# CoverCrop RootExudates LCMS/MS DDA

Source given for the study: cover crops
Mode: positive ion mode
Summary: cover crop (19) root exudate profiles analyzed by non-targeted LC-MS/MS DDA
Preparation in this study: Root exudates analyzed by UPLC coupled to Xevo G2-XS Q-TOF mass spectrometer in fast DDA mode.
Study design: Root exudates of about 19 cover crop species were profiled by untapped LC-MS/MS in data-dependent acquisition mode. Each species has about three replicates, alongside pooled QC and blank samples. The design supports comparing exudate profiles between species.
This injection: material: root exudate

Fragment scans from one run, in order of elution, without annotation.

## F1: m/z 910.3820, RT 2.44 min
ABUNDANT, >50%: 910.3766. LOW ABUNDANCE, <15%: 244.1520 244.1721 406.2077 874.3549 874.3977 888.3859 892.3636 892.3978 893.3691.

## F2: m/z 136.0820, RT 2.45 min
ABUNDANT, >50%: 121.0892. LESS ABUNDANT, 15-50%: 120.0837. LOW ABUNDANCE, <15%: 67.0541 79.0550 91.0576 106.0661 107.0739 108.0843 122.0891 122.0977.

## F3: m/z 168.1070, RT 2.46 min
ABUNDANT, >50%: 122.0240. LESS ABUNDANT, 15-50%: 91.0529 94.0644 94.0723 95.0706 110.0951. LOW ABUNDANCE, <15%: 80.0480 111.0800 123.0827 124.0766.

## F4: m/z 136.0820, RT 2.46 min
ABUNDANT, >50%: 121.0886. LESS ABUNDANT, 15-50%: 120.0802. LOW ABUNDANCE, <15%: 91.0502 91.0580 93.0580 94.0710 106.0635 108.0802 120.0911 122.0951.

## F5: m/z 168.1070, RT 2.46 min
ABUNDANT, >50%: 93.0717 122.0236. LESS ABUNDANT, 15-50%: 91.0545 94.0703 108.0842 110.0962 110.1053 115.0561 125.0851 153.0766.

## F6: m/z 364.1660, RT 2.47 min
ABUNDANT, >50%: 214.1447. LOW ABUNDANCE, <15%: 97.0797 129.1060 132.0695 215.1446 218.1612 232.1570 265.0992 346.1824 346.1964.

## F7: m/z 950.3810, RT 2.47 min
ABUNDANT, >50%: 950.3750. LESS ABUNDANT, 15-50%: 932.3640. LOW ABUNDANCE, <15%: 232.1483 323.2047 478.2130 610.2845 699.3632 760.3706 933.3344 933.3717.

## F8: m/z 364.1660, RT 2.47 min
ABUNDANT, >50%: 214.1424 346.1861. LESS ABUNDANT, 15-50%: 132.0665 132.0725 214.1530 305.2025. LOW ABUNDANCE, <15%: 99.0688 215.1434 215.1510 232.1037.

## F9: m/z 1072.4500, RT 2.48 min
ABUNDANT, >50%: 182.1324 320.1578 1054.3953 1054.4312. LESS ABUNDANT, 15-50%: 244.1587 406.2179 703.6844 740.4938 748.4554 786.7068.

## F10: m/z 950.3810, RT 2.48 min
ABUNDANT, >50%: 950.3740. LOW ABUNDANCE, <15%: 215.1587 232.1643 329.2543 625.6992 634.9342 923.2039 932.3677 933.3643 934.3735.

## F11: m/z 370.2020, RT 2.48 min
ABUNDANT, >50%: 112.1128. LESS ABUNDANT, 15-50%: 112.1208 130.0533 196.1037. LOW ABUNDANCE, <15%: 112.0551 114.1312 116.1131 178.0847 215.0581 353.1756.

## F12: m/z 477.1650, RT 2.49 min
ABUNDANT, >50%: 144.0812 270.1159. LESS ABUNDANT, 15-50%: 130.0634 132.0833 174.0916 182.0816 198.0913 234.1128 242.0760 270.1066.

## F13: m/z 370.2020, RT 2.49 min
ABUNDANT, >50%: 112.1123. LESS ABUNDANT, 15-50%: 130.0598 130.0939. LOW ABUNDANCE, <15%: 114.0900 156.0818 163.0926 223.1149 226.0661 241.1205 370.1999.

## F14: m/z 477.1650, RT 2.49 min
ABUNDANT, >50%: 144.0836 270.1140. LESS ABUNDANT, 15-50%: 97.0334 186.0952 198.0874 198.0995 234.1076 260.0887 278.0992 279.1150.

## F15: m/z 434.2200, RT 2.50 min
ABUNDANT, >50%: 154.0852 154.0947 172.0947 263.1600. LESS ABUNDANT, 15-50%: 158.9981 172.1039 264.1685 311.0531 335.1310 343.1953.

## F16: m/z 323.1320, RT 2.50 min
ABUNDANT, >50%: 176.1072. LESS ABUNDANT, 15-50%: 122.1067 149.0723 164.1147 166.0521 177.1111 204.1042 220.1308 261.1559 278.1581.

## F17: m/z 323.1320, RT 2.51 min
ABUNDANT, >50%: 176.1082. LESS ABUNDANT, 15-50%: 176.1163 194.1209 234.1477. LOW ABUNDANCE, <15%: 99.0438 122.0973 161.0339 165.1547 196.1303 248.1449.

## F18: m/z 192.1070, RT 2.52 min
ABUNDANT, >50%: 110.0622. LESS ABUNDANT, 15-50%: 91.0548 93.0574 121.0837 134.1005 135.1044 146.0947 148.1102 174.1261 174.1366.

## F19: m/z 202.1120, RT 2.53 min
ABUNDANT, >50%: 74.0607. LESS ABUNDANT, 15-50%: 77.0415 83.0864 91.0564 107.0502 120.0639 120.0755 156.0861 157.0875 158.0966.

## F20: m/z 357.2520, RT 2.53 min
ABUNDANT, >50%: 213.1954. LESS ABUNDANT, 15-50%: 100.1138 128.0790 183.1245 196.1658 211.0800 213.2066 240.1167 294.1375 340.2691.

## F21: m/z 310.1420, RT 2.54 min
ABUNDANT, >50%: 280.1649. LESS ABUNDANT, 15-50%: 310.1402. LOW ABUNDANCE, <15%: 105.0703 112.1122 123.0422 123.0831 149.0717 153.0955 206.0690 247.1692.

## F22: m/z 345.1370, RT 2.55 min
ABUNDANT, >50%: 123.0792 194.1189. LESS ABUNDANT, 15-50%: 109.0685 112.1117 121.0716 177.0908 189.0648 244.1317 284.1112 287.1106.

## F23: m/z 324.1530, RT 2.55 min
ABUNDANT, >50%: 112.1159 197.1290 234.1494 266.1342 324.1507. LESS ABUNDANT, 15-50%: 70.0684 162.0731 164.1096 196.1317 220.1404.

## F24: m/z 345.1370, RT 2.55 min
ABUNDANT, >50%: 123.0800. LESS ABUNDANT, 15-50%: 138.0955 145.1033 194.1171 208.1542 214.1443 259.1211 285.1424 287.1080 327.1186.

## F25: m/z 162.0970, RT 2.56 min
ABUNDANT, >50%: 80.0504 146.0966. LESS ABUNDANT, 15-50%: 121.0876 131.0737. LOW ABUNDANCE, <15%: 120.0831 121.0960 130.0672 132.0772 132.0865 147.1049.

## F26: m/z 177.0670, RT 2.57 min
ABUNDANT, >50%: 91.0546 117.0579 121.0902 132.0843 134.0990 135.1028 136.0747 162.0881 162.0976 163.0989.

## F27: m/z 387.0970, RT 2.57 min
ABUNDANT, >50%: 144.0809 169.0329. LESS ABUNDANT, 15-50%: 111.0488 112.1158 114.0938 145.0647 229.1032 254.1065 258.0789 258.0932.

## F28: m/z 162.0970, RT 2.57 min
ABUNDANT, >50%: 146.0961. LESS ABUNDANT, 15-50%: 80.0498 121.0873 121.0951 132.0811 147.1018. LOW ABUNDANCE, <15%: 120.0822 131.0738 132.0907 134.0981.

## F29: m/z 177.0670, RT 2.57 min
ABUNDANT, >50%: 117.0594 120.0864 132.0803 135.1007 162.0928. LESS ABUNDANT, 15-50%: 107.0645 121.0899 137.0851 149.1071 163.0957.

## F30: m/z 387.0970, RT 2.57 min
ABUNDANT, >50%: 144.0834 169.0308. LESS ABUNDANT, 15-50%: 112.1121 114.0883 137.0612 155.0717 229.0974 258.0808 281.0988 341.1460.

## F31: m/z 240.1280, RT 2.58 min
ABUNDANT, >50%: 114.0929. LESS ABUNDANT, 15-50%: 81.0774 82.0681 91.0579 97.0650 99.0555 121.0815 123.0806 125.0577 140.0796.

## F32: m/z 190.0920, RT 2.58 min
ABUNDANT, >50%: 146.0985 157.0861 172.1110. LESS ABUNDANT, 15-50%: 109.0776 144.0435 145.0882 147.1059 148.1111 172.1200 174.0905.

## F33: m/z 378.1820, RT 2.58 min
ABUNDANT, >50%: 228.1601. LOW ABUNDANCE, <15%: 144.0647 146.0878 154.0137 214.1463 217.1170 229.1675 246.1433 333.1747 358.6789.

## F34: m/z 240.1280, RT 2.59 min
ABUNDANT, >50%: 114.0915. LESS ABUNDANT, 15-50%: 94.0719 96.0804 97.0646 99.0443 112.0759 123.0880 124.0839 159.0784 176.1138.

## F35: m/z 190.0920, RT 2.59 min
ABUNDANT, >50%: 172.1129. LESS ABUNDANT, 15-50%: 109.0745 119.0788 120.0789 144.0442 146.0966 147.0972 148.1137 158.0981. LOW ABUNDANCE, <15%: 173.0559.

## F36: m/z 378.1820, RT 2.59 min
ABUNDANT, >50%: 228.1595. LESS ABUNDANT, 15-50%: 207.1629 210.1581 360.2014. LOW ABUNDANCE, <15%: 151.0785 220.1071 235.1455 293.1230 307.1097 365.2222.

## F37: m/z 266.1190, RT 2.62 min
ABUNDANT, >50%: 167.0451. LESS ABUNDANT, 15-50%: 184.0701. LOW ABUNDANCE, <15%: 69.0461 95.0610 138.0670 166.0647 168.0500 175.0778 184.0807 249.1247.

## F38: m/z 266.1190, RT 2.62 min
ABUNDANT, >50%: 167.0452. LESS ABUNDANT, 15-50%: 184.0702. LOW ABUNDANCE, <15%: 69.0443 95.0597 95.0676 131.0858 138.0657 166.0587 220.1398 249.1259.

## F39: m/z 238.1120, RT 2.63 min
ABUNDANT, >50%: 138.0565. LOW ABUNDANCE, <15%: 91.0536 109.0504 110.0562 110.0646 121.0932 134.0963 139.0569 178.1257 220.1331.

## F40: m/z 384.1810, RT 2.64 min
ABUNDANT, >50%: 292.1610. LESS ABUNDANT, 15-50%: 84.0851 86.1056 110.0797 156.1014 208.1266 210.0897 221.0856 293.1474 293.1940.

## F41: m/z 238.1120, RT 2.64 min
ABUNDANT, >50%: 138.0551. LESS ABUNDANT, 15-50%: 109.0546 148.1132 160.1143. LOW ABUNDANCE, <15%: 91.0568 110.0599 110.0673 134.0991 138.0656 139.0558.

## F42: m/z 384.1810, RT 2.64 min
ABUNDANT, >50%: 292.1599 292.1740. LESS ABUNDANT, 15-50%: 115.0816 123.0868 145.0678 150.0754 151.0640 172.0751 282.1321 293.1631.

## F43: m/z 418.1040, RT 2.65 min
ABUNDANT, >50%: 111.0436 162.0236. LESS ABUNDANT, 15-50%: 108.0409 130.0530 138.0619 160.0787 170.0228 179.0481 253.1166 300.1542.

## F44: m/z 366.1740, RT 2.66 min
ABUNDANT, >50%: 112.1177 137.1006 145.1098 187.1176 280.1633 348.1855. LESS ABUNDANT, 15-50%: 160.0818 285.1393 308.1641 349.1834.

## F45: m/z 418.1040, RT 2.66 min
ABUNDANT, >50%: 162.0222 179.0519. LESS ABUNDANT, 15-50%: 107.0474 111.0435 168.0510 177.1042 196.1869 244.1601 245.0652 255.1700.

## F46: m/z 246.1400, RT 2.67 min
ABUNDANT, >50%: 228.1596. LESS ABUNDANT, 15-50%: 99.0442 128.0712 146.0813. LOW ABUNDANCE, <15%: 72.0448 83.0858 112.1124 170.1188 210.1495 229.1641.

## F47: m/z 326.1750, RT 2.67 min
ABUNDANT, >50%: 70.0650 116.0775 213.1228. LESS ABUNDANT, 15-50%: 163.0742 194.1184 212.1636 213.1332 228.0680 245.1156 281.1653.

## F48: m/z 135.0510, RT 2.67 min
ABUNDANT, >50%: 107.0506 121.0894. LESS ABUNDANT, 15-50%: 67.0568 77.0377 77.0443 91.0592 118.0688 120.0801. LOW ABUNDANCE, <15%: 91.0521 120.0870.

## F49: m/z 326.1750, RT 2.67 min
ABUNDANT, >50%: 213.1253. LESS ABUNDANT, 15-50%: 70.0675 108.0536 112.1102 112.1156 114.0896 115.0588 116.0706 169.1165 213.1355.

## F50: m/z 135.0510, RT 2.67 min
ABUNDANT, >50%: 77.0398 107.0504 121.0908. LESS ABUNDANT, 15-50%: 91.0530 91.0593 120.0581 120.0857. LOW ABUNDANCE, <15%: 89.0394 108.0546 115.0527.

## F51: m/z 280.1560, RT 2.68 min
ABUNDANT, >50%: 120.0812 198.1129 202.0520. LESS ABUNDANT, 15-50%: 112.0746 130.0531 141.0956 151.1217 180.1031 280.1569. LOW ABUNDANCE, <15%: 138.0974.

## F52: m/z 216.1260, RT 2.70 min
ABUNDANT, >50%: 144.0808. LESS ABUNDANT, 15-50%: 112.1115 112.1178. LOW ABUNDANCE, <15%: 83.0850 128.0621 143.0799 145.0828 157.0856 158.0918 159.1019.

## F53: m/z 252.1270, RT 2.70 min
ABUNDANT, >50%: 112.1102. LESS ABUNDANT, 15-50%: 96.0791 108.0812 121.0950 122.0964 124.0769 162.1270 178.1250 216.1373 234.1453.

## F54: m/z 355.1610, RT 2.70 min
ABUNDANT, >50%: 244.0865 256.0823. LESS ABUNDANT, 15-50%: 112.1125 226.0700 244.0759 257.0843. LOW ABUNDANCE, <15%: 112.1189 114.0619 222.1247 243.1607.

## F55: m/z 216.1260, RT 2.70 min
ABUNDANT, >50%: 144.0811. LESS ABUNDANT, 15-50%: 112.1097 112.1171 158.0956. LOW ABUNDANCE, <15%: 83.0880 97.0981 116.0715 130.0591 145.0831 155.0668.

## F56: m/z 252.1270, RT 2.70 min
ABUNDANT, >50%: 112.1138. LESS ABUNDANT, 15-50%: 96.0453 96.0816 109.0791 121.0892 132.0879 162.1297 188.1452 216.1392 234.1483.

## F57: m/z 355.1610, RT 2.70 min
ABUNDANT, >50%: 244.0899 256.0800 256.0925. LESS ABUNDANT, 15-50%: 112.1165 222.1182 226.0723 244.0777 254.1509 255.1214 257.0917.

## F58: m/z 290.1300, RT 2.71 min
ABUNDANT, >50%: 111.0444 128.0706 172.0607 272.1495. LESS ABUNDANT, 15-50%: 96.0448 254.1394. LOW ABUNDANCE, <15%: 126.0555 173.0653 190.0711 273.1533.

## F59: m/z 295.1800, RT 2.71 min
ABUNDANT, >50%: 112.1098 112.1166 120.0801 120.0881 124.0770 164.0964. LESS ABUNDANT, 15-50%: 136.0754 153.1060 178.1581 278.2171.

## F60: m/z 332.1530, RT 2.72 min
ABUNDANT, >50%: 155.0817 187.1092 201.0906. LESS ABUNDANT, 15-50%: 84.0441 86.0991 110.0698 128.0306 130.0560 191.0860 217.0922.

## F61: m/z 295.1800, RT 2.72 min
ABUNDANT, >50%: 112.1131 120.0828 124.0754 164.0907. LESS ABUNDANT, 15-50%: 96.0916 112.0773 120.0917 121.0409 136.0770 153.1033.

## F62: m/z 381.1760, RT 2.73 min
ABUNDANT, >50%: 123.0809 149.0962 292.1704 364.1880 381.1773. LESS ABUNDANT, 15-50%: 114.0640 128.0463 136.0816 179.0849 224.0997.

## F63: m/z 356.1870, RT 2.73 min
ABUNDANT, >50%: 112.1149. LESS ABUNDANT, 15-50%: 100.1129 114.0951 152.0891 209.1674 213.1914 244.2008 258.8618. LOW ABUNDANCE, <15%: 125.0642 244.1422.

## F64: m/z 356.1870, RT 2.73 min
ABUNDANT, >50%: 100.1116 112.1122 114.0934. LESS ABUNDANT, 15-50%: 114.1001 209.1636 213.2005 227.1724 238.0882 244.2018 292.1284.

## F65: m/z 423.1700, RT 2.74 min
ABUNDANT, >50%: 86.1002 177.1003 261.1493 339.1594 405.1474. LESS ABUNDANT, 15-50%: 173.1141 198.1200 208.0553 244.1586 250.1034.

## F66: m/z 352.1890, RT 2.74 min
ABUNDANT, >50%: 112.1158 124.0782 352.1864. LESS ABUNDANT, 15-50%: 112.1094 130.0518 190.0885 208.1002 225.0867 236.0918 281.1486.

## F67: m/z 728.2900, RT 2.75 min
ABUNDANT, >50%: 710.2896 728.2975. LESS ABUNDANT, 15-50%: 232.1536 711.2993. LOW ABUNDANCE, <15%: 97.0313 214.1449 214.1536 215.1609 255.0492 300.2030.

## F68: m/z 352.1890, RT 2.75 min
ABUNDANT, >50%: 124.0747 141.0663 179.0835. LESS ABUNDANT, 15-50%: 100.1115 112.1101 112.1177 130.0493 178.0859 225.0893 236.0892.

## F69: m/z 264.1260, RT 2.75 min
ABUNDANT, >50%: 105.0342 120.0879 122.0638 133.0603 133.0686 160.1154 166.0862 182.0862 206.1165. LESS ABUNDANT, 15-50%: 246.1466.

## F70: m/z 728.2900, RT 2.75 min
ABUNDANT, >50%: 710.2872 728.2943. LESS ABUNDANT, 15-50%: 711.2949. LOW ABUNDANCE, <15%: 97.0254 115.0419 161.0804 214.1425 232.1572 388.2004 607.1321.

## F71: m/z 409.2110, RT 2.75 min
ABUNDANT, >50%: 237.1187 350.2021 409.2128. LESS ABUNDANT, 15-50%: 112.1160 160.0719 164.0720 181.1167 224.1619 253.1116 350.1586.

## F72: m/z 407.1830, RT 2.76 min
ABUNDANT, >50%: 177.0991 407.1836. LESS ABUNDANT, 15-50%: 111.0469 118.0515 159.0963 160.0688 224.0851 389.2028. LOW ABUNDANCE, <15%: 202.0984 364.1983.

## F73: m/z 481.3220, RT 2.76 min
ABUNDANT, >50%: 351.2274 380.2558 409.2800. LESS ABUNDANT, 15-50%: 241.1531 241.1629 379.2775 409.3001 410.2874 438.3185 452.3217.

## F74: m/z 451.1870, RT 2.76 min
ABUNDANT, >50%: 108.0822 190.1200. LESS ABUNDANT, 15-50%: 190.1299 397.1775 434.1675. LOW ABUNDANCE, <15%: 162.0099 232.0671 239.1567 433.1936 434.2225.

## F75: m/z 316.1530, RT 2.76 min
ABUNDANT, >50%: 114.0902. LESS ABUNDANT, 15-50%: 96.0823 104.1093 112.1160 115.0997 123.0666 142.0950 178.0859 205.0921 255.0955.

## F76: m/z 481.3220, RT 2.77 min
ABUNDANT, >50%: 241.1494 241.1609 351.2280 381.2619 409.2812. LESS ABUNDANT, 15-50%: 194.1230 379.2673 380.2448 410.2596 410.2794.

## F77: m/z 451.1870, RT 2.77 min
ABUNDANT, >50%: 108.0810 397.1834. LESS ABUNDANT, 15-50%: 190.1210 190.1304 434.1552. LOW ABUNDANCE, <15%: 135.0787 202.0826 228.1340 232.0579 232.0662.

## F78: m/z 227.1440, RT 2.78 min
ABUNDANT, >50%: 96.0808 114.0914. LESS ABUNDANT, 15-50%: 79.0539 113.1079. LOW ABUNDANCE, <15%: 69.0697 97.0648 97.0838 100.0755 112.1127 128.0697.

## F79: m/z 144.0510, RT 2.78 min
ABUNDANT, >50%: 115.0555 127.0545. LESS ABUNDANT, 15-50%: 77.0379 91.0555 103.0549 116.0612 117.0609 117.0713 128.0499 142.0654.

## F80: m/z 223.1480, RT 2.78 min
ABUNDANT, >50%: 112.0755 124.0755. LESS ABUNDANT, 15-50%: 96.0803 106.0664 141.0647 159.1076. LOW ABUNDANCE, <15%: 112.0843 142.0868 162.1290 178.1238.

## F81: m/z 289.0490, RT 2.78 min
ABUNDANT, >50%: 172.0654 254.1436. LESS ABUNDANT, 15-50%: 112.1146 155.0337 172.0533 189.1031 231.0770 231.0889 249.1561 272.1516.

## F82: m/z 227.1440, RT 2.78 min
ABUNDANT, >50%: 96.0810 114.0921. LESS ABUNDANT, 15-50%: 79.0552. LOW ABUNDANCE, <15%: 69.0682 83.0868 97.0646 100.0759 112.1124 113.1068 128.0699.

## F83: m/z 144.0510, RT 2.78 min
ABUNDANT, >50%: 115.0544 127.0547 128.0511. LESS ABUNDANT, 15-50%: 77.0373 91.0552 103.0544 116.0643 117.0582 117.0683 128.0624.

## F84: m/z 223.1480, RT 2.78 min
ABUNDANT, >50%: 112.0750 124.0752. LESS ABUNDANT, 15-50%: 96.0802 106.0649 112.0840 141.0666. LOW ABUNDANCE, <15%: 83.0859 96.0855 121.0648 159.1080.

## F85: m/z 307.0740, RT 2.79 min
ABUNDANT, >50%: 186.0551. LESS ABUNDANT, 15-50%: 172.0393 174.0554 232.0610. LOW ABUNDANCE, <15%: 130.0290 148.0408 187.0580 200.0355 204.0259 204.0354.

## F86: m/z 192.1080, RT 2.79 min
ABUNDANT, >50%: 121.0881 134.0968. LESS ABUNDANT, 15-50%: 162.1298. LOW ABUNDANCE, <15%: 106.0668 120.0802 122.0938 133.0907 135.1042 146.0974 147.1032.

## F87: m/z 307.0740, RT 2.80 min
ABUNDANT, >50%: 186.0553. LESS ABUNDANT, 15-50%: 172.0403 174.0553 232.0612. LOW ABUNDANCE, <15%: 130.0297 148.0397 160.0400 187.0603 204.0295 233.0656.

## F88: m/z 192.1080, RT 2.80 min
ABUNDANT, >50%: 121.0894 134.0975. LESS ABUNDANT, 15-50%: 135.1033 146.0972 162.1287. LOW ABUNDANCE, <15%: 122.0955 133.0877 147.1038 163.1320 192.1084.

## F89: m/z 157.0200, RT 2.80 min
ABUNDANT, >50%: 99.0057 99.0138 111.0450 115.0535 128.0623. LESS ABUNDANT, 15-50%: 91.0499 98.1018 103.0512 129.0720 142.0673.

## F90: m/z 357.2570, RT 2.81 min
ABUNDANT, >50%: 114.0914 227.1759. LESS ABUNDANT, 15-50%: 209.1666 244.2018 340.2607. LOW ABUNDANCE, <15%: 112.1114 131.1182 213.1968 322.2434 339.2711.

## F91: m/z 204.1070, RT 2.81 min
ABUNDANT, >50%: 121.0877 160.1119. LESS ABUNDANT, 15-50%: 122.0600 145.0901 146.1002 161.1151 186.1272. LOW ABUNDANCE, <15%: 158.0959 162.1352 174.1240.

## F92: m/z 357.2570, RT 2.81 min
ABUNDANT, >50%: 114.0912 227.1764 244.2027. LESS ABUNDANT, 15-50%: 114.1002 131.1176 209.1661 213.1991 322.2498 340.2588. LOW ABUNDANCE, <15%: 112.1112.

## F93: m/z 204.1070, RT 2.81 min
ABUNDANT, >50%: 121.0884 160.1117. LESS ABUNDANT, 15-50%: 122.0617 134.0991 145.0898 146.0950 158.0953 171.1025 176.1415 186.1282.

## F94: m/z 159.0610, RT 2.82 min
ABUNDANT, >50%: 117.0575. LESS ABUNDANT, 15-50%: 104.0520 117.0653 118.0620 144.0819. LOW ABUNDANCE, <15%: 100.9888 115.0601 131.0703 132.0780 145.0882.

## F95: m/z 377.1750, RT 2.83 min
ABUNDANT, >50%: 172.1327 276.1650. LESS ABUNDANT, 15-50%: 118.0534 120.0668 135.0815 137.0934 154.1231 172.1470 230.1523 230.1604.

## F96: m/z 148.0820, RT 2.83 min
ABUNDANT, >50%: 120.0819. LESS ABUNDANT, 15-50%: 93.0608 106.0654 132.0801. LOW ABUNDANCE, <15%: 77.0387 91.0567 105.0606 121.0752 121.0872 146.0976.

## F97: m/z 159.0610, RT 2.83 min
ABUNDANT, >50%: 117.0571 145.0885. LESS ABUNDANT, 15-50%: 104.0471 115.0530 132.0839 142.0654 144.0757 144.0884. LOW ABUNDANCE, <15%: 91.0550 130.0657.

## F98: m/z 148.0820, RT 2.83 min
ABUNDANT, >50%: 120.0805. LESS ABUNDANT, 15-50%: 132.0806. LOW ABUNDANCE, <15%: 77.0413 91.0541 102.0344 104.0534 106.0610 106.0667 133.0876 146.1098.

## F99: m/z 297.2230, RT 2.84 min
ABUNDANT, >50%: 112.1122. LESS ABUNDANT, 15-50%: 198.1471 226.1396 226.1504. LOW ABUNDANCE, <15%: 83.0892 100.1091 100.1150 116.0699 171.1086 215.1032.

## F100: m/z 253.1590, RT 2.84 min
ABUNDANT, >50%: 112.1136 171.0820. LESS ABUNDANT, 15-50%: 93.0736 95.0630 108.0831 124.0766 125.0729 141.0665 153.0718. LOW ABUNDANCE, <15%: 122.0977.

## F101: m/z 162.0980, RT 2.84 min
ABUNDANT, >50%: 146.0986. LESS ABUNDANT, 15-50%: 77.0422 118.0668 120.0810 121.0881 132.0806. LOW ABUNDANCE, <15%: 77.0374 91.0598 131.0737 147.1057.

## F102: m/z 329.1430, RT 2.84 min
ABUNDANT, >50%: 150.0899 150.0973 232.1722. LESS ABUNDANT, 15-50%: 98.0962 102.0545 109.0667 114.0912 148.0773 233.1849 312.1547.

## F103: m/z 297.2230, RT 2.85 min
ABUNDANT, >50%: 112.1125 226.1452. LESS ABUNDANT, 15-50%: 100.1168 198.1498. LOW ABUNDANCE, <15%: 83.0845 100.1106 126.0557 156.0655 168.0661 171.1204.

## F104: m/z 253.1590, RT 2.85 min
ABUNDANT, >50%: 112.1127 153.0658 171.0795. LESS ABUNDANT, 15-50%: 109.0743 111.0827 112.1190 138.0578 141.0694 154.0812 171.0714.

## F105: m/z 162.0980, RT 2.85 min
ABUNDANT, >50%: 146.0960. LESS ABUNDANT, 15-50%: 77.0413 91.0554 120.0818 121.0912 134.0956 147.0987 147.1044. LOW ABUNDANCE, <15%: 79.0588 160.0832.

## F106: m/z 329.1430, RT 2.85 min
ABUNDANT, >50%: 150.0871 150.0963 232.1721. LESS ABUNDANT, 15-50%: 98.0954 98.1020 114.0957 130.0454 130.0639 150.1111 233.1749.

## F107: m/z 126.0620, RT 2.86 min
ABUNDANT, >50%: 53.0425 67.0576 68.0262 79.0534. LESS ABUNDANT, 15-50%: 55.0613 74.0157 81.0729 82.0753 108.0418 108.0490.

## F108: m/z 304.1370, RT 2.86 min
ABUNDANT, >50%: 126.0581 286.1697. LESS ABUNDANT, 15-50%: 200.0759 222.0829 223.0982 223.1097 245.0947 246.0769 258.1232 304.1342.

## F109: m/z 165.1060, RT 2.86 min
ABUNDANT, >50%: 83.0623. LESS ABUNDANT, 15-50%: 91.0561 93.0627. LOW ABUNDANCE, <15%: 117.0786 119.0514 120.0819 120.0875 123.0660 123.0836 147.0047.

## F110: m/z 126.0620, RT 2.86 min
ABUNDANT, >50%: 83.0837. LESS ABUNDANT, 15-50%: 55.0522 77.0441 80.0493 81.0712 81.0786 96.0739 98.1094 108.0436 108.0846.

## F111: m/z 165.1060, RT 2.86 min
ABUNDANT, >50%: 83.0596. LESS ABUNDANT, 15-50%: 77.0438 83.0663 84.0647 91.0535 95.0639 103.0540 106.0652 109.0729 150.0974.

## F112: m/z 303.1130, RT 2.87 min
ABUNDANT, >50%: 126.0536. LESS ABUNDANT, 15-50%: 118.0743 126.0632 150.0904 198.0951 202.1111 243.1219 268.1587 286.1621 286.1759.

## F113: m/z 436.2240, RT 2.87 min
ABUNDANT, >50%: 280.1635 292.1630. LESS ABUNDANT, 15-50%: 280.1758 436.2184. LOW ABUNDANCE, <15%: 114.0585 281.1677 293.1695 356.1701 382.1351 420.2256.

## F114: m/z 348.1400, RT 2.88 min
ABUNDANT, >50%: 331.1450. LESS ABUNDANT, 15-50%: 87.0458 112.1110 114.0987 190.0970 237.1304 237.1668 240.1156 331.1615 332.1551.

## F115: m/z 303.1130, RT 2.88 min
ABUNDANT, >50%: 126.0552 286.1668. LESS ABUNDANT, 15-50%: 97.0275 111.0473 112.1179 119.0466 144.0759 199.0609 206.1622 268.1541.

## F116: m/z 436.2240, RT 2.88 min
ABUNDANT, >50%: 280.1650 292.1638. LOW ABUNDANCE, <15%: 120.0794 126.0627 158.0870 232.0583 272.9989 281.1662 293.1686 419.2756.

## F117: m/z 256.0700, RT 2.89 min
ABUNDANT, >50%: 139.0578 167.0538. LESS ABUNDANT, 15-50%: 107.0868 119.0860 139.0675. LOW ABUNDANCE, <15%: 88.0213 91.0553 105.0692 135.0804 168.0605.

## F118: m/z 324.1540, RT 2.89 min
ABUNDANT, >50%: 112.1100 220.1350 234.1549. LESS ABUNDANT, 15-50%: 154.0946 154.1226 162.0919 234.1452 235.1528 278.1758 306.1694.
